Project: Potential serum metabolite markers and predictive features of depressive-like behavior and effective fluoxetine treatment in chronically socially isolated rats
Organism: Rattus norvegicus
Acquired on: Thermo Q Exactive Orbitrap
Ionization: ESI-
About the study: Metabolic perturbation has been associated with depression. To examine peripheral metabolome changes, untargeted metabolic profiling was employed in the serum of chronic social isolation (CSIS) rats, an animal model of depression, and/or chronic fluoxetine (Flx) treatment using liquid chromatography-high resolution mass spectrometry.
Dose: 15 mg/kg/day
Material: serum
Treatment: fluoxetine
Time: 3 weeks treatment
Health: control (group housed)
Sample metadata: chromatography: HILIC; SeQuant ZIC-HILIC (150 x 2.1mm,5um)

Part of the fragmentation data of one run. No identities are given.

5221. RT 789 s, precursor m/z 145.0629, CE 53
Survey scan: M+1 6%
LARGE (50-100%)	51.9778, 71.9047, 79.9940, 83.0846, 106.1111, 127.0521

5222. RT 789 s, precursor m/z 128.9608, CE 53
LARGE (50-100%)	59.8345, 76.9005, 84.9438, 124.8767

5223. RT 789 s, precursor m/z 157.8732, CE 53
LARGE (50-100%)	57.9756
MEDIUM (10-50%)	62.4905, 67.6593, 75.2033, 120.3952, 139.1523, 157.8726

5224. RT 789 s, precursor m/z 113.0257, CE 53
LARGE (50-100%)	68.9959
MEDIUM (10-50%)	54.0409, 56.2963, 58.9548, 61.8585, 63.7807, 74.1399

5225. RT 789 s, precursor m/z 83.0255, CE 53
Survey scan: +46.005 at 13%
LARGE (50-100%)	83.0254
MEDIUM (10-50%)	51.2673, 55.4377, 59.5283

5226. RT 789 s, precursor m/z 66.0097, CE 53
LARGE (50-100%)	66.0098
SMALL (0-10%)	60.4807

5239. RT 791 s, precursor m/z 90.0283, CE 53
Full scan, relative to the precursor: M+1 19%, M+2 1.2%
LARGE (50-100%)	90.0285
SMALL (0-10%)	51.2193, 64.9769, 65.6343, 73.6800

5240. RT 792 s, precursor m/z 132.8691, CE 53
LARGE (50-100%)	132.8692
MEDIUM (10-50%)	65.4300
SMALL (0-10%)	51.1978, 53.2265, 53.6280, 57.5607, 57.7676, 64.7358, 71.2341, 96.0796, 115.0054

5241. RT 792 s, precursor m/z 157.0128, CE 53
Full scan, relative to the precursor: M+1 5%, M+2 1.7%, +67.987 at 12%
LARGE (50-100%)	89.0250
MEDIUM (10-50%)	75.9258, 144.6124
SMALL (0-10%)	62.5879, 71.8631

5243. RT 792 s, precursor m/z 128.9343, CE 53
LARGE (50-100%)	52.5979, 60.1132, 61.1966, 74.5619, 84.9439, 89.1824, 109.9987, 111.6956, 125.1920

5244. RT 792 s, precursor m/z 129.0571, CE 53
LARGE (50-100%)	52.7040, 54.2965, 57.1141, 74.0251, 85.0666, 117.7868

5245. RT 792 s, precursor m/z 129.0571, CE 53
LARGE (50-100%)	56.0755, 57.0818, 57.9475, 71.9256, 74.0250, 85.0669
